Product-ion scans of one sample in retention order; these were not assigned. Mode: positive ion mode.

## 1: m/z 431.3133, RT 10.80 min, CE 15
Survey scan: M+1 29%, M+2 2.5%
strong (>30%): 431.3137
weak (<5%): 147.0676 149.0988 151.1105 207.0400 209.0280 262.3231 279.8962 285.7875 311.2945 312.2974 323.9300 343.0201 349.8628 400.1080 407.2830 415.1439 415.1534

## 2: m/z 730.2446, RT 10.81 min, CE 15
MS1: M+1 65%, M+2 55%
strong (>30%): 90.9770 341.0195 355.0710 373.1081 563.2042 564.2203 730.2437
medium (5-30%): 171.1045 205.1596 228.1493 253.0354 281.0556 363.1725 389.2644 451.0832 507.1453 628.4734 675.3334

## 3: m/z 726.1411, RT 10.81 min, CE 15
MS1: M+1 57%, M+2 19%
strong (>30%): 726.1324 726.1444
medium (5-30%): 359.4024
weak (<5%): 137.0993 185.1320 234.8104 251.1441 278.7828 283.0520 295.1089 301.8520 350.2003 453.3532 612.2695 662.2734 685.7023 724.1396 724.6381

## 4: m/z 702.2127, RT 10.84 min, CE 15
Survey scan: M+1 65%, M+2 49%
strong (>30%): 207.0326 266.9998 281.0515 341.0185 355.0704 356.0711 429.0884
medium (5-30%): 223.0641 267.9999 268.9971 282.0522 283.0492 342.0188 343.0155 357.0681 371.1016 430.0893 431.0869

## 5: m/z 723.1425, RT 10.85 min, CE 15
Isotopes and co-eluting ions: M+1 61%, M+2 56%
strong (>30%): 723.1424
weak (<5%): 133.0128 139.1489 242.7453 338.2707 388.4312 410.3326 444.0736 465.2894 487.0471 565.9139 640.5033 718.9382

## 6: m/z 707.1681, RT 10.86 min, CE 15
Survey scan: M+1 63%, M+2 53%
strong (>30%): 707.1681
weak (<5%): 207.0318 223.0653 225.0621 268.9991 269.9977 282.0517 283.0493 284.0477 341.0174 343.0115 343.0259 344.0170 345.0143 357.0645 358.0696 359.0599 359.0660

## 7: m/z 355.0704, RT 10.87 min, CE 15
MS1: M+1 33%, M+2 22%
strong (>30%): 250.9664 266.9991 267.9975 268.9997 313.3260 324.0053 324.9856 326.9622
medium (5-30%): 103.0756 131.0883 170.0888 178.9631 199.1333 229.1700 231.0832 250.9754 341.0155 355.0688

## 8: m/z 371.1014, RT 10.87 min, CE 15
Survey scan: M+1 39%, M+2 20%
strong (>30%): 250.9681 266.9976 267.9994 355.0667
medium (5-30%): 81.0353 207.0235 225.9168 242.1948 249.9932 268.9949 269.0016 281.0565 298.2170 310.3106 327.9536 341.0209 342.0182 356.0673

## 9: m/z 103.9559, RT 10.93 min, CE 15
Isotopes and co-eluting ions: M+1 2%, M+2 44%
strong (>30%): 54.9918 73.6362

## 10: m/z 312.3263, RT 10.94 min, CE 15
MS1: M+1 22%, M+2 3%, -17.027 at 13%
strong (>30%): 312.3278
medium (5-30%): 85.0662 88.0760 111.1182 114.9977 116.0512 124.0227 148.0250 168.9871 191.0847 194.0916 196.1543 217.9781 271.2005 271.2594 272.9765 273.0861 300.1404

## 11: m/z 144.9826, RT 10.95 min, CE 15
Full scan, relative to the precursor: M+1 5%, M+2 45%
strong (>30%): 103.9561 105.9514 105.9552
medium (5-30%): 62.9301 64.9285 79.0562 93.0694 99.0376 104.9568 105.0452 117.0599 118.0647 132.0691
weak (<5%): 104.0521 106.0625

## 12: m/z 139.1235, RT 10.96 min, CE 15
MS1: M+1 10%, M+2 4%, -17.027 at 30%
strong (>30%): 95.0604 97.9699 98.9615 111.0926 139.1212
medium (5-30%): 109.0748

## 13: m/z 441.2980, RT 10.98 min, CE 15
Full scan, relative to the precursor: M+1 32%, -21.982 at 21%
strong (>30%): 441.2982
medium (5-30%): 80.0012 102.9551 162.0592 169.9146 194.8992 235.2934 255.0331 315.1530 380.1831 381.9645 435.4855
weak (<5%): 103.1345 134.1319 151.0737 185.1687 416.2859 419.2778

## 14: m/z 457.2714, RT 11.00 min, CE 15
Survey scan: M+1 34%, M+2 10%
strong (>30%): 130.0347 134.0593 147.0518 216.8381 238.8962 276.2228 311.3889 332.1173 339.2827 349.3316 377.2313 415.2926 415.3018 428.1422 429.2816 434.7179 449.1807 457.2686

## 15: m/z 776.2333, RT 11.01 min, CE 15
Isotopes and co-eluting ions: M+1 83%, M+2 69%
strong (>30%): 266.9994 281.0515 282.0544 341.0187 355.0695 356.0712
medium (5-30%): 147.0667 207.0334 208.0329 223.0643 268.9988 283.0514 342.0181 343.0180 357.0678 371.1018 429.0926 430.0878

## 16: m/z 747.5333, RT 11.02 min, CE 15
strong (>30%): 90.9763 95.0483 204.9860 297.1596 336.7340 353.3291 394.1390 421.2997 484.5169 547.3546 582.9034 593.1370 601.4413 676.1536 677.4794 694.5252 705.4999 747.5244

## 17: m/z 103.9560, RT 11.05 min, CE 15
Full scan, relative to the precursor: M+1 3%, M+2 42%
strong (>30%): 54.1574 59.1401 72.5416 73.4479 76.8664 83.0001 83.0219 98.4967

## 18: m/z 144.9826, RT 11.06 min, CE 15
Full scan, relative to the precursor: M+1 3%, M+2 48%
strong (>30%): 103.9563 105.9538
medium (5-30%): 62.9304 80.0508 99.9641 105.0330 116.9963 117.0694 119.0570 120.0838 121.0750 128.0519 130.0653 131.0588 138.9077

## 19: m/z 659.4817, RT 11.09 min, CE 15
strong (>30%): 354.3389 405.2206 434.2796 489.3514 597.4536 642.4972 659.4847
medium (5-30%): 151.1509 155.1064 211.1337 307.2141 404.0876 452.3141 498.2802 565.1467 614.4120 641.4843 641.4955

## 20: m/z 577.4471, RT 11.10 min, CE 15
strong (>30%): 69.0722 93.0682 147.1153 175.1449 187.1422 189.1286 201.0397 231.2022 266.9923 275.1085 308.1575 316.2867 341.2499 438.3282 442.7484 443.3014 530.4199 563.3730

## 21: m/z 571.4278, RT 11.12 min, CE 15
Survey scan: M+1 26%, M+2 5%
strong (>30%): 89.0604 109.1035 111.0732 124.0792 221.1437 275.7711 281.6981 365.3722 366.4386 377.0955 393.2136 405.1974 409.6595 428.2589 452.6806 473.2893 483.1898 565.9023

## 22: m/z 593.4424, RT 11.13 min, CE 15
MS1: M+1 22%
strong (>30%): 149.1081
medium (5-30%): 110.1036 133.0782 133.0864 134.0872 149.1490 155.0847 164.9823 177.0816 407.3093 408.3129 463.3711 472.5335 495.7531 509.1043 509.3536 564.2231 565.0234

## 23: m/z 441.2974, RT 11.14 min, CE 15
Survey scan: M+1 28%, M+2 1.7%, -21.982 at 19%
strong (>30%): 441.2941
medium (5-30%): 69.0485 73.0266 89.0607 147.0686 174.0663 175.0198 193.0700 207.0312 261.1375 287.1382 334.3085 341.0222 360.1033 369.2764 370.2354 401.9853 423.3706

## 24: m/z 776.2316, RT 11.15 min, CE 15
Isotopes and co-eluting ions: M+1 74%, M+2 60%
strong (>30%): 267.0000 281.0501 341.0184 355.0703 356.0709
medium (5-30%): 73.0476 149.0441 207.0336 223.0630 267.9995 282.0548 283.0484 342.0173 357.0684 371.1022 373.0987 429.0860 430.0900

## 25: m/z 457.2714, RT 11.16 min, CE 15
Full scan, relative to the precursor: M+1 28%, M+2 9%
strong (>30%): 125.0584 126.1274 144.0853 153.0004 163.0579 196.0501 209.1355 216.8369 231.1732 247.2062 273.1547 356.3307 377.6941 387.8743 389.0998 398.0621 429.9422 439.3037

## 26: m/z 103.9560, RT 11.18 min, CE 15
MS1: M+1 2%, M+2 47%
strong (>30%): 53.9550 56.9394 60.9668 64.0677 64.8961 69.8774 73.9653 81.8671 82.1044 83.9578 94.1121 94.9938
medium (5-30%): 56.0539 58.9087 60.9160 61.0375 65.9916 96.0146

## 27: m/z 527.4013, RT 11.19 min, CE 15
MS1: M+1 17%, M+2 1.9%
strong (>30%): 105.0710 107.0826 126.0202 159.1202 163.1115 186.1315 293.9738 323.9973 341.3060 369.2625 443.2165 449.4488 460.5253 487.3544 495.3964 497.3246 525.2892 527.3947

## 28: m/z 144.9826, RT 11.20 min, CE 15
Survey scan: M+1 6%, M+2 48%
strong (>30%): 103.9562 105.9545
medium (5-30%): 64.9271 69.0708 88.8661 106.9590 116.1513 121.9636 129.0599 133.9343 142.0527

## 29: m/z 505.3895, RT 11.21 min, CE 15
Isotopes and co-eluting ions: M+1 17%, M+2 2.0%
strong (>30%): 73.0279 74.0966 105.0721 133.0865 148.1123 149.0942 173.0776 216.8316 243.1178 295.0507 309.1545 326.7756 339.9469 372.3365 384.1058 406.1483 427.3429 456.3881

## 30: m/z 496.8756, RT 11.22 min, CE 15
strong (>30%): 105.0718 149.0461 293.0735 387.1118 406.2321 455.3150 456.3181
medium (5-30%): 165.0890 180.0908 289.2568 303.1827 385.1766 443.1669 444.1798 455.2984 463.3755 479.3969 481.4233

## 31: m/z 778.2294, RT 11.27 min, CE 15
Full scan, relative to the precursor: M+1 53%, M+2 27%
strong (>30%): 266.9991 281.0519 341.0186 342.0184 355.0710 356.0708 357.0684
medium (5-30%): 207.0327 223.0644 268.0015 283.0460 283.0533 343.0168 356.0783 371.1017 372.1038 430.0880 431.0912

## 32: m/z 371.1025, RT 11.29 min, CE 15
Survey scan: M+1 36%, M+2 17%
strong (>30%): 250.9684 267.0000
medium (5-30%): 81.0702 94.0539 185.0965 200.1927 201.1396 225.9333 252.9541 267.2823 268.0021 270.9943 280.1964 281.0503 301.2171 316.1552 326.9717 355.0713

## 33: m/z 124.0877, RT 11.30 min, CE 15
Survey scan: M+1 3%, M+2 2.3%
strong (>30%): 66.9087 94.0645 95.0591 122.0900 124.0858
medium (5-30%): 62.9115 81.0702 83.0592

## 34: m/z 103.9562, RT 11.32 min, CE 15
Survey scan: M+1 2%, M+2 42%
strong (>30%): 53.0263 57.0302 61.0282 62.9583 69.9986 77.9871 101.8964
medium (5-30%): 75.8948 85.8841 88.0075 101.9433

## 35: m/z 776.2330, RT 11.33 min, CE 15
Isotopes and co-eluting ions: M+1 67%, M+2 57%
strong (>30%): 267.0000 281.0519 341.0192 355.0701 356.0702
medium (5-30%): 147.0669 149.0449 207.0359 223.0660 267.9998 268.9965 282.0539 342.0178 343.0167 357.0690 371.1006 372.1032 429.0883

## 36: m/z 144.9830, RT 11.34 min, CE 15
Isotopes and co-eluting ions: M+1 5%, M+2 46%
strong (>30%): 103.9560 105.9536
medium (5-30%): 62.9280 102.0377 105.0421 106.9592 108.0667 109.0664 131.0690 132.0819 138.0941 142.0696

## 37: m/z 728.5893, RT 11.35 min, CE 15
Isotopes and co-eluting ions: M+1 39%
strong (>30%): 133.0853 281.0537 591.4996 712.5704 728.5911
medium (5-30%): 161.1369 175.9877 177.1119 335.3354 424.9166 475.0695 524.7934 573.4482 588.9644 599.3177 613.4730 696.5223 711.5612

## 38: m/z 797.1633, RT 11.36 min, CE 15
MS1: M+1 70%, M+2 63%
strong (>30%): 797.1617
medium (5-30%): 291.0242 572.7134
weak (<5%): 157.1001 174.9426 177.1270 184.0745 242.1987 487.3792 522.7849 543.4424 557.1939 583.6398 678.7849 775.4690 793.5305 795.5641 795.5948

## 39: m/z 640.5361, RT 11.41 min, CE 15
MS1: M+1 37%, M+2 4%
strong (>30%): 109.0527 109.1037 137.0768 153.1295 266.1960 283.2659 313.2774 329.1819 339.2886 341.2673 356.9767 385.8864 443.8394 449.1328 467.3677 589.4861 623.4827 623.5002

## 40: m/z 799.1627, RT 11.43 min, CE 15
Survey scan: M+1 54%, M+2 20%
strong (>30%): 799.1622
weak (<5%): 57.0702 86.0976 173.1314 184.0746 192.1043 200.9491 311.2383 376.2949 376.4296 485.0864 522.4677 589.9390 649.9581 715.3331 725.4369 740.9894 756.5175

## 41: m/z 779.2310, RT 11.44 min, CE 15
strong (>30%): 267.0002 268.9962 281.0512 282.0499 283.0487 341.0169 342.0199 343.0155 355.0711 356.0717 357.0667 358.0670 373.1004 431.0850
medium (5-30%): 207.0334 268.0021 357.0773 429.0875

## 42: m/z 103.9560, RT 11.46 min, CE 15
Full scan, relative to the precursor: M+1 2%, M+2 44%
strong (>30%): 53.0422 56.0177 56.0245 68.0322 68.8919 75.9278 76.0410 77.0725 78.0716 82.0392 83.9385 90.0951 92.8937 92.9420 94.1089 95.9791 98.1175 99.0311

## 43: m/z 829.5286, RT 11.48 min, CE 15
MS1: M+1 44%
strong (>30%): 829.5281
medium (5-30%): 331.1013 575.3026
weak (<5%): 245.0642 249.2137 332.1068 349.1123 463.3410 521.4158 521.4279 522.4222 569.9401 575.3151 576.3063 621.3536 726.8068 788.2864 800.2140

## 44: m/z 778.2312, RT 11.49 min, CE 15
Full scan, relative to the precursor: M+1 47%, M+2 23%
strong (>30%): 207.0329 267.0007 267.9996 281.0514 282.0516 283.0482 341.0187 342.0197 355.0697 356.0714 357.0692
medium (5-30%): 223.0641 268.9977 343.0170 358.0690 372.1017 430.0891 431.0877

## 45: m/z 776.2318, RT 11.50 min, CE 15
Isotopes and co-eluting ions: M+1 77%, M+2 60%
strong (>30%): 266.9997 281.0513 341.0193 355.0700 356.0703
medium (5-30%): 207.0335 223.0641 267.9997 282.0530 283.0503 342.0201 343.0166 357.0681 371.1026 372.1018 429.0881 430.0904 445.1194

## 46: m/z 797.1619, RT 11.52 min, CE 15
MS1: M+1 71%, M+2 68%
strong (>30%): 797.1607
weak (<5%): 72.0851 187.0072 271.9064 379.1464 410.6798 494.5105 510.9960 522.6656 551.0154 590.2506 598.4595 639.5952 654.8340 682.8147 716.9331 736.8642 776.2324

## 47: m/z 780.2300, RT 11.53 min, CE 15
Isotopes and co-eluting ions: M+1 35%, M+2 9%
strong (>30%): 266.9990 268.9980 281.0519 282.0503 283.0500 343.0183 355.0687 356.0715 357.0698 358.0677
medium (5-30%): 73.0473 223.0623 267.9995 284.0500 341.0206 342.0197 359.0660 432.0890

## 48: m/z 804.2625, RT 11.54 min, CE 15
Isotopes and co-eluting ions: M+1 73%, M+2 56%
strong (>30%): 355.0692 727.7966 804.2633
medium (5-30%): 113.0781 266.9985 341.0198 342.0226 355.0773 429.0961 430.0882 450.3149 503.1220 590.0012 606.9547 608.4634 636.4963 674.4918 800.5046

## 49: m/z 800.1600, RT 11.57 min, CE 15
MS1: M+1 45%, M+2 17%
strong (>30%): 800.1591
weak (<5%): 228.2056 302.8587 331.8780 362.9059 393.6719 414.1058 531.2675 603.2237 633.4062 667.2289 699.0596 705.2476 717.3343 742.5936 796.8790 798.1577 798.1750

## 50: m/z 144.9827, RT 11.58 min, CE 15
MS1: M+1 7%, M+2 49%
strong (>30%): 103.9554 105.9538
medium (5-30%): 99.0365 106.0434 106.0528 106.0654 115.0563 116.0618 130.0687 131.0588
weak (<5%): 115.0517

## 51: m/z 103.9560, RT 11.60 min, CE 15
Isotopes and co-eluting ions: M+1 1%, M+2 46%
strong (>30%): 55.0353 65.9796 70.0337 73.9186 84.1027 93.8569 98.9767 99.0071 100.0632

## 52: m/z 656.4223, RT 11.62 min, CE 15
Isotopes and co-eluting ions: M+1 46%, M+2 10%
strong (>30%): 387.1139 443.1751 499.2389 500.2461 555.3007 611.3633
medium (5-30%): 388.1202 444.1799 501.2452 556.3036 556.3127 612.3694
weak (<5%): 293.0698 337.2714 338.2798 349.1365 460.9264 641.1187

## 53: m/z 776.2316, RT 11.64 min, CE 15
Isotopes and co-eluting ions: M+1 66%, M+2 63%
strong (>30%): 266.9987 281.0464 281.0528 341.0144 342.0223 355.0690 356.0677 371.0985
medium (5-30%): 147.0710 223.0638 267.9978 299.0624 324.9849 325.9897 341.0267 357.0687 430.0833 430.0928

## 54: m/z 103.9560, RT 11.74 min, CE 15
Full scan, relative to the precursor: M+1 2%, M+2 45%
strong (>30%): 57.0840 59.0244 61.8866 62.0821 63.0518 63.0880 66.0649 69.0651 81.0983 83.9387 85.9984 97.9989 98.8592
medium (5-30%): 52.9990 60.9055 64.0904 78.9762 102.0927

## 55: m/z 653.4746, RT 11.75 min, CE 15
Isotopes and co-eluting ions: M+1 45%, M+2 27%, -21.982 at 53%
strong (>30%): 653.4742
medium (5-30%): 317.2079
weak (<5%): 95.0868 161.1345 293.0718 337.2748 342.2414 373.2307 402.3744 411.9228 422.3351 474.5333 483.8355 499.2431 584.6986 601.9667 637.4546 638.4678

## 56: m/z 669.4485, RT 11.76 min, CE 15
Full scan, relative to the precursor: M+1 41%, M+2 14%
strong (>30%): 669.4491
medium (5-30%): 505.4050
weak (<5%): 69.0691 148.1052 165.1659 199.1462 251.0420 309.2810 313.2680 319.2456 339.2904 357.2780 389.2310 437.1742 446.8360 456.3342 565.4801 653.4905

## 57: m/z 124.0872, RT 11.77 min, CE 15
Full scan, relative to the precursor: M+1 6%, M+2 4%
strong (>30%): 124.0862
medium (5-30%): 83.0618

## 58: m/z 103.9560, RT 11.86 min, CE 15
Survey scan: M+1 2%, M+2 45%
strong (>30%): 51.0582 54.8917 55.0509 66.0508 67.0345 69.9726 78.0602 82.9443 87.1064 88.8619 92.8828 97.1068 100.0103
medium (5-30%): 63.9601 85.9469

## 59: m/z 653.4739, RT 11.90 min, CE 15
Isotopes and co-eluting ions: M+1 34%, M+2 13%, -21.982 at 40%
strong (>30%): 653.4706
medium (5-30%): 147.0650 161.1346 213.1632 277.2182 288.7477 311.2636 317.2062 317.2151 318.2144 339.2923 354.1507 499.2391 542.8286 589.4874 630.4979 640.3041 642.2391

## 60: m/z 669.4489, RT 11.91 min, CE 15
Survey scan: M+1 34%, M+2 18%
strong (>30%): 331.1846 669.4495
medium (5-30%): 78.0061 81.0337 122.9858 133.0993 179.0168 183.1152 283.2575 331.1969 359.2618 387.2139 400.2763 425.3308 497.4368 601.5170 613.4382 628.3708

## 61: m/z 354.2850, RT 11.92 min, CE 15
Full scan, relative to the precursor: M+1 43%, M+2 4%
strong (>30%): 73.0461 87.0444 103.0734 103.0777 114.0723 123.0908 134.0947 138.0156 150.0323 159.0892 188.0487 208.0465 250.9662 250.9724 285.0099 298.1513 324.0157 324.3377

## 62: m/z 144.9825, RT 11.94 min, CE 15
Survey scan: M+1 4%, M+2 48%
strong (>30%): 103.9565
medium (5-30%): 52.9413 52.9547 54.9164 55.0106 63.9612 68.9365 78.0038 90.0054 102.1059 105.9546 109.9182 127.8446 127.8647 130.0636 132.0690 135.0368 142.0540

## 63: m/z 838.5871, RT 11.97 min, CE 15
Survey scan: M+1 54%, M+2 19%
strong (>30%): 69.0691 109.1033 139.1119 219.2102 237.2209 241.2170 287.2574 365.1054 367.2699 387.2081 479.8756 515.6528 707.1370 707.4865 732.1871 752.6020 825.3935 838.5809

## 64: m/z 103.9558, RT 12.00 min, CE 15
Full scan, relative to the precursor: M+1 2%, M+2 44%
strong (>30%): 50.0085 52.0546 55.0238 59.9499 62.9201 63.0900 69.0159 72.9165 73.9150 76.0077 76.9664 83.9436 87.0508 90.0916 94.0100 95.8811 95.9859 96.0266

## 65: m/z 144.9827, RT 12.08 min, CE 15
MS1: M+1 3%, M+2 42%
strong (>30%): 62.9299 103.9551 105.9533 112.9074
medium (5-30%): 56.0342 77.0403 79.0369 94.9502 94.9867 95.9303 99.0354 123.8863 123.9636 124.0538 128.0514 129.9034 135.8201 139.8656

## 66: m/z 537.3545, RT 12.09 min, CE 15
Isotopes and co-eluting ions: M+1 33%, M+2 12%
strong (>30%): 138.1685 149.0640 183.1094 281.0485 281.0563 282.0471 282.0575 283.0470 326.9689 355.0703 371.1097 373.1298 415.7443 416.0363 424.1755 496.2919 527.8452 537.3551

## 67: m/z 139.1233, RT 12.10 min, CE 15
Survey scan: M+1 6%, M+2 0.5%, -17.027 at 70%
strong (>30%): 139.1250
medium (5-30%): 67.9276 109.0742

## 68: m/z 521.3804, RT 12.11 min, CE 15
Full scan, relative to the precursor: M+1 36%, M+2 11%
strong (>30%): 155.1400 163.0024 207.0325 270.2415 271.2442 288.1196 326.0524 441.3653 521.3806
medium (5-30%): 60.0803 99.0789 158.9635 194.0539 198.0996 232.0613 266.0030 327.2497 425.1211

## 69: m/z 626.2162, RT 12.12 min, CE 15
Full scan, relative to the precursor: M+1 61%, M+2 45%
strong (>30%): 207.0329 266.9996 281.0519 341.0181 355.0707 356.0710
medium (5-30%): 208.0329 223.0639 225.0424 265.0172 267.9984 268.9982 282.0510 324.9829 342.0177 357.0672 371.1004 429.0877

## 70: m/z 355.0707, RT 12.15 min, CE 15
strong (>30%): 266.9986 268.0040 327.0087
medium (5-30%): 116.0537 119.1333 189.1622 196.9754 222.9404 223.9368 250.9679 251.9674 267.9941 268.1212 269.0021 316.0968 324.9624 338.2834 345.8966

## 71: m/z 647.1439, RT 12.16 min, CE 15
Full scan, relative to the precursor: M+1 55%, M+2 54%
strong (>30%): 337.2758 647.1453
medium (5-30%): 122.9234 122.9584 222.0434 310.6876 313.2787 327.3087 353.2669 399.7146 467.3364 520.0681 568.8519 579.3235 613.5087 629.4761 631.5324 632.5771

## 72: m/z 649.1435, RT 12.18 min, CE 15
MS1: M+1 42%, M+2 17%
strong (>30%): 117.0906 121.1023 150.1410 161.1321 179.1424 224.1484 261.2220 339.2882 353.2668 353.2753 355.9276 376.2810 423.0429 447.7733 494.7241 531.5457 615.4970 616.5092

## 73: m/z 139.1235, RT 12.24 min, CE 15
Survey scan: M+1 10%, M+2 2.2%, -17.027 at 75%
strong (>30%): 98.9616 109.0768 139.1220
medium (5-30%): 95.0231 115.0540 118.0675 123.0911

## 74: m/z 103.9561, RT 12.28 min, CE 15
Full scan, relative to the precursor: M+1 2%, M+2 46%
strong (>30%): 51.9443 53.9306 65.0457 87.1076 89.0191 92.8811 93.9150 98.1348
medium (5-30%): 51.0775 54.8928 59.9431 62.0167 62.9537 75.0801 83.8925 92.0908 93.0559 99.8734

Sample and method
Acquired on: Waters SYNAPT G2-S
